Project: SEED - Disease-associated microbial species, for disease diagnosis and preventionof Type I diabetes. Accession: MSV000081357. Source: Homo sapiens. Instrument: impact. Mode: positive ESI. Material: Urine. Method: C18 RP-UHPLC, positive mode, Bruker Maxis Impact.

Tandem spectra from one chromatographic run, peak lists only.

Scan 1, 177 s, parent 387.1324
+ up to 15%: [193.0393 / 195.0328 / 232.0572 / 250.0674 / 387.1306]
++ 15 to 50%: [213.0431]
+++ over 50%: [231.0543 / 249.0650]

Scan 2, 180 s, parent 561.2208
+ up to 15%: [213.0438 / 250.0690 / 338.1063 / 389.1397 / 405.1461]
++ 15 to 50%: [231.0536 / 337.1050 / 388.1370]
+++ over 50%: [249.0654 / 387.1327]

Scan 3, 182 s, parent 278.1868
+ up to 15%: [99.0457 / 105.0351 / 107.0867 / 120.0814 / 123.1143 / 145.0491 / 160.0756 / 179.0920 / 197.0121 / 198.9280 / 202.1079 / 215.0231 / 217.0742 / 235.0828 / 235.9521 / 236.9481 / 263.1768]
++ 15 to 50%: [156.1017 / 178.0861 / 216.9398 / 252.9613]
+++ over 50%: [234.9518]

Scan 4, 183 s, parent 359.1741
+ up to 15%: [105.0340 / 163.0752 / 181.0518 / 215.0587 / 218.0778 / 233.0702 / 236.0875 / 253.0965]
++ 15 to 50%: [199.0648]
+++ over 50%: [217.0749 / 235.0851]

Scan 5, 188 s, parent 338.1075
++ 15 to 50%: [98.9734 / 105.0327 / 116.9853 / 145.0495 / 181.0493 / 189.0913 / 197.0115 / 202.1043 / 215.0217 / 219.1066 / 233.0729 / 276.9086 / 294.9174 / 312.9314 / 319.2053 / 320.1884 / 323.1997 / 336.1590 / 336.1922]
+++ over 50%: [167.0723 / 277.1874 / 338.1081]

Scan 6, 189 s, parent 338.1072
+ up to 15%: [150.0686 / 160.9912 / 162.0918 / 234.0856 / 275.1784]
++ 15 to 50%: [105.0325 / 178.0863 / 178.9993 / 181.0484 / 197.0101 / 229.0381 / 232.0722 / 258.9633 / 294.9185 / 305.2234 / 312.9297 / 319.1556 / 321.1775 / 321.2185 / 336.1823]
+++ over 50%: [215.0239 / 338.1090]

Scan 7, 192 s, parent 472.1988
+ up to 15%: [157.0759 / 158.0836 / 171.0927 / 225.1013 / 390.2279 / 408.2396 / 426.1943 / 455.1917 / 456.1888]
++ 15 to 50%: [454.1895]
+++ over 50%: [472.1994]

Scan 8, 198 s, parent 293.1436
++ 15 to 50%: [139.0524 / 145.0171 / 161.0661 / 163.0291 / 174.0732 / 179.0021 / 181.0424 / 183.0823 / 185.0834 / 189.0415 / 196.0874 / 197.0128 / 233.0699 / 249.1197 / 258.9638 / 271.1309 / 277.0965 / 291.1210]
+++ over 50%: [207.0547 / 215.0234 / 251.0800 / 293.1425]

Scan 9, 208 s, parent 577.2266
+ up to 15%: [227.0571 / 245.0695 / 261.1123 / 263.1268 / 264.0821 / 266.1462 / 276.1206 / 307.1554 / 338.1107 / 365.1385 / 366.1356 / 387.1718 / 413.2700 / 417.1714 / 575.2136]
++ 15 to 50%: [263.0819 / 265.1426 / 267.1568 / 337.1059 / 415.1644 / 416.1715]
+++ over 50%: [577.2271]

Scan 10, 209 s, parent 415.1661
+ up to 15%: [189.0447 / 209.0496 / 228.0643 / 246.0748 / 264.0857 / 281.0912 / 415.1663]
++ 15 to 50%: [227.0605]
+++ over 50%: [245.0713 / 263.0817]

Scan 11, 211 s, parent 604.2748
+ up to 15%: [227.0609 / 264.0854 / 417.1706 / 433.1768]
++ 15 to 50%: [245.0714 / 416.1702]
+++ over 50%: [263.0820 / 415.1664]

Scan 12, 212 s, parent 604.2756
+ up to 15%: [227.0609 / 264.0859 / 281.0938 / 417.1705 / 433.1775]
++ 15 to 50%: [245.0713 / 416.1701]
+++ over 50%: [263.0822 / 415.1670]

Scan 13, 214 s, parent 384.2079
+ up to 15%: [89.0590 / 107.0488 / 133.0875 / 144.0802 / 158.9966 / 161.0673 / 163.0300 / 177.1147 / 207.0591 / 233.0698 / 251.0823 / 258.1422 / 268.0975 / 277.0988 / 359.6872 / 365.1526 / 365.1988 / 365.2498 / 381.1980 / 382.1995]
++ 15 to 50%: [381.7017]
+++ over 50%: [384.2088]

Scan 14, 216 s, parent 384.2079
+ up to 15%: [89.0614 / 98.9762 / 108.0521 / 116.9856 / 133.0654 / 133.0874 / 158.9982 / 177.0080 / 177.1127 / 207.0334 / 225.0449 / 249.1044 / 268.0965 / 291.0932 / 309.1021 / 365.1990 / 365.2448 / 381.2018 / 382.2350]
++ 15 to 50%: [107.0494 / 381.7015]
+++ over 50%: [384.2064]

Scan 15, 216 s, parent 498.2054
+ up to 15%: [108.0536 / 147.0813 / 158.9986 / 161.0980 / 177.0090 / 178.0664 / 207.0336 / 225.0461 / 259.0933 / 267.0562 / 282.1593 / 291.0919 / 292.0983 / 309.1028 / 355.1259 / 498.2063]
++ 15 to 50%: [133.0657 / 185.0481 / 187.1130 / 268.0993 / 281.1564]
+++ over 50%: [107.0498]

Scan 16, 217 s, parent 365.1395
+ up to 15%: [167.0716 / 205.0619 / 219.0787 / 220.0873 / 247.1097 / 301.0943 / 346.1866 / 347.1984]
++ 15 to 50%: [233.0942 / 365.1393]
+++ over 50%: [345.1828 / 363.1948]

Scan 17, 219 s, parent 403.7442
++ 15 to 50%: [149.0627 / 161.0632 / 163.0300 / 163.0777 / 177.1146 / 179.0050 / 181.0409 / 197.0135 / 201.1008 / 207.0587 / 233.0771 / 251.0820 / 267.0552 / 277.1025 / 285.0662 / 371.0902 / 381.1978]
+++ over 50%: [89.0605 / 105.0350 / 133.0871 / 215.0234 / 261.1057]

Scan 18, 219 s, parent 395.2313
+ up to 15%: [89.0600 / 133.0865 / 160.9928 / 177.1159 / 181.0448 / 236.1304 / 290.0830 / 343.0889 / 355.1079 / 387.0845]
++ 15 to 50%: [149.0619 / 163.0298 / 163.0778 / 179.0028 / 197.0150 / 207.0547 / 267.0566 / 267.1046]
+++ over 50%: [105.0344 / 215.0253 / 230.0739 / 285.0682]

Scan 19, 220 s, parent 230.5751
+ up to 15%: [77.0394 / 95.0501 / 106.0387 / 117.0022 / 150.0654 / 163.0302 / 181.0405 / 198.0185 / 216.0293]
++ 15 to 50%: [149.0616 / 160.9935 / 179.0042]
+++ over 50%: [105.0350 / 197.0151 / 215.0259]

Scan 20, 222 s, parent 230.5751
+ up to 15%: [77.0395 / 95.0500 / 106.0386 / 117.0024 / 119.0030 / 150.0650 / 163.0300 / 180.0071 / 181.0410 / 198.0184 / 216.0289]
++ 15 to 50%: [149.0618 / 160.9931 / 179.0043]
+++ over 50%: [105.0353 / 197.0150 / 215.0258]

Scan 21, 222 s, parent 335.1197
+ up to 15%: [106.0382 / 145.0195 / 160.9936 / 181.0411 / 216.0290 / 225.0677 / 249.0474 / 286.0719]
++ 15 to 50%: [149.0617 / 163.0305 / 179.0043 / 197.0151 / 207.0571 / 267.0580 / 285.0686]
+++ over 50%: [105.0347 / 215.0259 / 230.0738]

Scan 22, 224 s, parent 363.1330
++ 15 to 50%: [98.9755 / 149.0624 / 163.0306 / 177.0110 / 177.0604 / 179.0050 / 197.0143 / 199.0787 / 211.0778 / 223.0791 / 228.0736 / 237.0958 / 258.0876 / 267.0573 / 267.0939 / 279.1409]
+++ over 50%: [105.0342 / 186.0649 / 195.0709 / 215.0255 / 285.0691 / 353.1110]

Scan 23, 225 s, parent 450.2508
+ up to 15%: [89.0607 / 133.0880 / 144.0801 / 151.0401 / 174.0751 / 177.1159 / 180.1037 / 196.0884 / 207.0589 / 215.0252 / 221.1428 / 233.0788 / 240.1152 / 247.0901 / 251.0823 / 277.1024 / 301.0999 / 425.2246 / 448.2452]
++ 15 to 50%: [447.2423 / 447.7455]
+++ over 50%: [450.2508]

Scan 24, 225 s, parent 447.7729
+ up to 15%: [80.0554 / 283.0897 / 303.1154]
++ 15 to 50%: [144.0799 / 180.1051 / 196.0900 / 234.0836 / 235.0872 / 240.1139 / 247.0878 / 251.0845 / 277.1003 / 285.0695 / 301.1044 / 425.2295 / 425.7291 / 445.2507 / 446.2717]
+++ over 50%: [89.0612 / 133.0881 / 177.1158 / 233.0804]

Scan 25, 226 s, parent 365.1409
+ up to 15%: [105.0350 / 151.0420 / 163.0343 / 195.1515 / 197.0165 / 202.1108 / 229.0849 / 243.1030 / 247.0927 / 251.1267 / 283.0859 / 301.0996 / 347.2025 / 349.2547 / 350.1956 / 363.2210]
++ 15 to 50%: [319.0816 / 347.0764 / 347.2404 / 363.1877]
+++ over 50%: [349.2019 / 365.1412]

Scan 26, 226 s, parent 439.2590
+ up to 15%: [89.0619 / 133.0880 / 149.0637 / 193.1371 / 231.1024 / 234.0881 / 247.0886 / 285.1206 / 301.0989]
++ 15 to 50%: [437.2568]
+++ over 50%: [233.0818]

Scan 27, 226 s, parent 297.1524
+ up to 15%: [156.9769 / 160.9924 / 174.9875 / 199.0738 / 203.0632 / 211.0728 / 219.0887 / 237.0957 / 248.0927 / 257.0646 / 257.1092 / 258.9677 / 285.0701 / 295.1939]
++ 15 to 50%: [105.0350 / 179.0038 / 217.0773 / 229.0776 / 295.1541]
+++ over 50%: [197.0156 / 215.0256 / 247.0889]

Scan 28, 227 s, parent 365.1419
+ up to 15%: [107.0863 / 149.0960 / 163.0296 / 181.0519 / 195.1535 / 202.1081 / 247.0899 / 251.1311 / 337.0908 / 345.1864 / 347.1918 / 348.2226 / 349.1641 / 350.2060 / 363.1310]
++ 15 to 50%: [301.0968 / 319.0810 / 347.0803 / 349.2534 / 363.1901]
+++ over 50%: [349.2032 / 365.1404]

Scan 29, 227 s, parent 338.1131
++ 15 to 50%: [121.1034 / 125.0996 / 126.0926 / 179.0054 / 181.0518 / 197.0161 / 211.1462 / 221.1743 / 247.0872 / 258.9662 / 285.0654 / 294.9238 / 299.0561 / 318.2059 / 319.2003 / 320.2316 / 321.2620 / 335.1925]
+++ over 50%: [215.0265 / 321.2208 / 336.1944 / 338.1155]

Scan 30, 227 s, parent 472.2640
+ up to 15%: [89.0606 / 133.0881 / 144.0792 / 166.0939 / 177.1160 / 182.0953 / 188.1057 / 207.0596 / 218.1026 / 221.1427 / 233.0802 / 240.1170 / 251.0835 / 261.1123 / 265.1449 / 277.1028 / 301.0999 / 447.2441 / 469.7588 / 470.2566]
++ 15 to 50%: [469.2544]
+++ over 50%: [472.2648]

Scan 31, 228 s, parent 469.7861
+ up to 15%: [134.0915 / 196.0895 / 240.1132 / 251.0841 / 261.1142 / 285.0704 / 347.1740]
++ 15 to 50%: [124.0831 / 144.0803 / 166.0937 / 180.1052 / 221.1388 / 233.0791 / 277.0979 / 301.0992 / 344.1801 / 447.2453 / 468.2735]
+++ over 50%: [89.0601 / 133.0874 / 177.1155 / 467.2684]

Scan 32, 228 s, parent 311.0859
+ up to 15%: [154.0633 / 155.0708 / 157.0822 / 173.0610 / 218.0263 / 230.0829 / 245.1073]
++ 15 to 50%: [92.0507 / 108.0459 / 156.0139 / 311.0858]
+++ over 50%: [156.0793]

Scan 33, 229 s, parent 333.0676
+ up to 15%: [106.0402 / 137.0613 / 150.0670 / 191.0630 / 197.0163 / 209.0710 / 215.0260 / 229.0780 / 247.0892 / 251.0961 / 257.1343 / 331.1588]
++ 15 to 50%: [105.0344 / 331.2143 / 333.0678]
+++ over 50%: [149.0615]

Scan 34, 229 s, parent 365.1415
+ up to 15%: [105.0356 / 160.9926 / 163.0787 / 165.0576 / 179.0016 / 209.0723 / 245.0728 / 247.0904 / 251.1010 / 251.1302 / 267.0561 / 285.0668 / 297.1109 / 341.0928 / 347.1857 / 347.2393 / 349.2568]
++ 15 to 50%: [197.0184 / 215.0254 / 349.2069 / 363.1960]
+++ over 50%: [365.1416]

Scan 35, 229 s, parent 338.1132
++ 15 to 50%: [105.0346 / 179.0052 / 216.0291 / 258.9655 / 267.0607 / 275.0831 / 275.1481 / 285.0734 / 293.1602 / 297.1082 / 303.2117 / 304.1845 / 318.2097 / 319.1938 / 319.2430 / 321.1740 / 321.2206 / 335.1876]
+++ over 50%: [197.0146 / 215.0244 / 336.1902 / 338.1145]

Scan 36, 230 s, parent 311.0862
+ up to 15%: [127.0519 / 141.0555 / 154.0639 / 155.0713 / 157.0820 / 173.0612 / 218.0266 / 230.0838 / 245.1078]
++ 15 to 50%: [92.0508 / 108.0458 / 156.0143 / 311.0865]
+++ over 50%: [156.0795]

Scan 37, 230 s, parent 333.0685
+ up to 15%: [106.0374 / 137.0611 / 173.0492 / 179.0036 / 181.0459 / 191.0631 / 197.0155 / 215.0272 / 233.0773 / 235.0951 / 250.9456 / 251.0947 / 257.1338 / 277.0974 / 327.1433 / 331.1554 / 331.2157]
++ 15 to 50%: [105.0343 / 150.0652 / 209.0724]
+++ over 50%: [149.0627 / 333.0690]

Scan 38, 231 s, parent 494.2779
+ up to 15%: [89.0607 / 133.0877 / 144.0800 / 151.0410 / 166.0928 / 177.1163 / 188.1084 / 207.0558 / 211.1465 / 221.1431 / 233.0818 / 251.0818 / 262.1273 / 277.1002 / 281.1789 / 341.0967 / 385.0533 / 469.2547 / 491.7720 / 492.2740]
++ 15 to 50%: [491.2699]
+++ over 50%: [494.2784]

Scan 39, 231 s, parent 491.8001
+ up to 15%: [102.0702 / 124.0818 / 161.0651 / 180.1093 / 221.1414 / 251.0838 / 281.1792 / 490.2646 / 490.2953]
++ 15 to 50%: [144.0803 / 166.0922 / 207.0351 / 211.1490 / 225.0487 / 233.0795 / 277.1044 / 279.1147 / 303.1467 / 489.2713]
+++ over 50%: [89.0610 / 133.0881 / 177.1161]

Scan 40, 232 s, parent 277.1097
+ up to 15%: [91.0565 / 105.0362 / 134.0982 / 167.0700 / 191.0621 / 198.9385 / 209.0721 / 211.0578 / 211.0804 / 215.0237 / 216.9449 / 226.0507 / 231.0647 / 235.9559 / 243.0597 / 252.9670]
++ 15 to 50%: [189.0270 / 229.0693]
+++ over 50%: [207.0364 / 225.0464 / 234.9564 / 277.1101]

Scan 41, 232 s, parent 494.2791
+ up to 15%: [89.0602 / 128.0728 / 144.0812 / 177.1169 / 180.1045 / 211.1471 / 215.0255 / 233.0801 / 267.1654 / 277.1032 / 311.0894 / 423.0545 / 475.3694 / 476.3659 / 491.7718 / 492.2734 / 492.3076]
++ 15 to 50%: [133.0884 / 385.0552 / 474.3650 / 491.2717]
+++ over 50%: [494.2793]

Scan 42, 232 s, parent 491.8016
+ up to 15%: [102.0702 / 128.0730 / 177.1147 / 180.1030 / 211.1455 / 279.1656 / 281.1803 / 304.1523 / 339.0987 / 423.0495 / 458.2710 / 476.3732 / 489.3239 / 490.2734]
++ 15 to 50%: [89.0621 / 133.0876 / 207.0365 / 225.0490 / 303.1428 / 475.3725 / 489.2700]
+++ over 50%: [474.3644]

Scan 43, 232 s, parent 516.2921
+ up to 15%: [89.0616 / 133.0880 / 135.1174 / 144.0797 / 166.0937 / 177.1162 / 180.1064 / 221.1406 / 225.0476 / 233.0794 / 251.0852 / 277.1068 / 285.1093 / 357.1850 / 385.0543 / 399.1211 / 513.2863 / 513.3431 / 513.7852 / 514.2867 / 514.7864]
+++ over 50%: [516.2928]

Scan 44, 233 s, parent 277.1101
+ up to 15%: [91.0564 / 105.0366 / 105.0712 / 173.0517 / 185.0785 / 189.0252 / 191.0616 / 198.9353 / 208.0407 / 209.0749 / 211.0615 / 216.9459 / 226.0523 / 229.0680 / 231.0641 / 235.9538 / 243.0549]
++ 15 to 50%: [207.0370 / 234.9558 / 252.9677]
+++ over 50%: [225.0479 / 277.1098]

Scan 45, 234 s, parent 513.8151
+ up to 15%: [102.0704 / 218.1055 / 221.1426 / 225.0500 / 233.1392 / 305.1428 / 318.1743 / 331.1516 / 399.1207 / 511.2385]
++ 15 to 50%: [135.1189 / 144.0816 / 166.0933 / 180.1038 / 211.1735 / 233.0827 / 277.1043 / 285.1058 / 511.3142]
+++ over 50%: [89.0606 / 133.0878 / 177.1171]

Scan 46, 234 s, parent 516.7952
+ up to 15%: [109.1037 / 133.0879 / 135.1195 / 144.0794 / 166.0938 / 177.1150 / 180.1058 / 193.1632 / 207.0360 / 211.1734 / 225.0497 / 277.1053 / 285.1070 / 318.1749 / 357.1812 / 513.2839 / 513.7834 / 514.2917 / 515.2538 / 515.2903]
++ 15 to 50%: [89.0610]
+++ over 50%: [516.7953]

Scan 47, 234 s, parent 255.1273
+ up to 15%: [91.0562 / 95.0518 / 99.0038 / 105.0715 / 107.0533 / 109.0760 / 116.9983 / 121.0291 / 150.0652 / 187.0728 / 207.0350 / 215.0305 / 216.9477 / 225.0498 / 227.0764 / 231.0635 / 237.2029 / 252.9664 / 253.2319]
++ 15 to 50%: [234.9562]
+++ over 50%: [105.0352 / 149.0623]

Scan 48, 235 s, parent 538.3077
+ up to 15%: [89.0609 / 133.0883 / 144.0792 / 166.0933 / 177.1162 / 178.1200 / 180.1054 / 188.1076 / 221.1437 / 233.0818 / 277.1014 / 311.1918 / 337.1095 / 365.1473 / 377.1448 / 477.2560 / 513.2842 / 535.2998 / 535.8004 / 536.2964 / 536.8033]
+++ over 50%: [538.3068]

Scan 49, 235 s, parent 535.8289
+ up to 15%: [73.0309 / 124.0830 / 146.0983 / 155.1006 / 178.1199 / 180.1058 / 188.1087 / 251.0827 / 277.1052 / 377.1458]
++ 15 to 50%: [144.0805 / 166.0941 / 221.1406 / 233.0822 / 323.1552 / 337.1107 / 347.1745 / 533.3029 / 534.3051]
+++ over 50%: [89.0610 / 133.0882 / 177.1159]

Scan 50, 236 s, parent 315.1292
+ up to 15%: [107.0500 / 150.0658]
++ 15 to 50%: [105.0354]
+++ over 50%: [149.0627]

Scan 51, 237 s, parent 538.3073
+ up to 15%: [89.0605 / 124.0848 / 149.0636 / 166.0942 / 177.1142 / 180.1085 / 221.1397 / 233.0828 / 267.1640 / 277.1018 / 311.1929 / 338.1160 / 356.1273 / 365.1400 / 421.1597 / 499.1608 / 535.8013 / 536.2989]
++ 15 to 50%: [133.0890 / 337.1115 / 535.2969]
+++ over 50%: [538.3094]

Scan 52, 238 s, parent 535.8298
+ up to 15%: [73.0304 / 278.1058 / 307.1977 / 365.1419 / 517.2725]
++ 15 to 50%: [102.0697 / 177.1175 / 180.1065 / 233.0813 / 261.1049 / 277.1006 / 279.1642 / 323.1902 / 327.1805 / 516.3068 / 533.2496 / 533.3555 / 534.3109]
+++ over 50%: [89.0623 / 133.0889 / 337.1104 / 533.2972]

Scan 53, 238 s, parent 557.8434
+ up to 15%: [80.0563 / 102.0683 / 124.0805 / 188.1061 / 210.1227 / 233.0840 / 241.0796 / 435.2307 / 555.2029 / 555.2882 / 556.3278]
++ 15 to 50%: [144.0811 / 166.0945 / 177.1164 / 180.1068 / 221.1439 / 259.0917 / 277.1012 / 337.1124 / 555.3409]
+++ over 50%: [89.0610 / 133.0880]

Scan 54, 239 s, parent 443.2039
+ up to 15%: [128.0734 / 137.0677 / 207.1519 / 234.0860 / 237.1145 / 243.1003 / 247.0916 / 260.0994 / 261.1073 / 272.1308 / 278.1062 / 295.1166 / 430.3379 / 440.2915 / 441.2453 / 441.3090]
++ 15 to 50%: [241.0820 / 428.3223]
+++ over 50%: [233.0839 / 259.0907 / 277.1022]

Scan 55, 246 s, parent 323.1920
+ up to 15%: [93.0728 / 107.0854 / 147.0884 / 157.0812 / 163.0772 / 193.0579 / 205.0692 / 207.0674 / 239.1039 / 249.1489 / 257.1154 / 283.0933 / 288.2080 / 289.2343 / 293.0766 / 301.1016 / 305.1821 / 305.2311 / 306.2000 / 307.2444]
++ 15 to 50%: [321.1797]
+++ over 50%: [323.1924]

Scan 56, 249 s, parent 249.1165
+ up to 15%: [99.9815 / 133.0677 / 135.0007 / 147.0849 / 153.0124 / 159.0007 / 177.0120 / 179.0082 / 184.9735 / 215.0290 / 249.1138]
++ 15 to 50%: [116.9891]
+++ over 50%: [98.9778 / 107.0514]

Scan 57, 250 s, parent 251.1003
+ up to 15%: [105.0469 / 108.0537 / 133.0692 / 135.0013 / 147.0842 / 159.0007 / 177.0116 / 203.0987 / 221.1144 / 234.9581 / 247.0930 / 251.1041]
++ 15 to 50%: [116.9884]
+++ over 50%: [98.9774 / 107.0520]

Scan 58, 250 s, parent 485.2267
+ up to 15%: [107.0516 / 108.0547 / 144.0832 / 159.0014 / 166.0923 / 168.1059 / 177.0114 / 180.1082 / 233.0825 / 247.0931 / 260.1062 / 277.1507 / 285.1819 / 287.1884 / 329.1332 / 357.1476 / 359.1969 / 455.1909 / 482.2806 / 483.2678 / 483.3077]
+++ over 50%: [485.2268]

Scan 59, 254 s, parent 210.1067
+ up to 15%: [77.0394 / 91.0570 / 95.0511 / 106.0388 / 115.0081 / 122.9721 / 133.0214 / 138.9648 / 156.9776 / 184.9745 / 203.0988]
++ 15 to 50%: [84.9613 / 149.0637 / 174.9892]
+++ over 50%: [105.0360]

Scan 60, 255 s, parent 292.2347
+ up to 15%: [91.0540 / 107.0769 / 118.0679 / 120.0832 / 132.0857 / 134.0996 / 146.0996 / 176.1140 / 177.1529 / 179.0076 / 197.0172 / 209.0754 / 227.1001 / 233.0894 / 247.0908 / 271.0951 / 289.1025]
++ 15 to 50%: [215.0276 / 274.2205 / 277.2341 / 292.2337]
+++ over 50%: [290.2180]
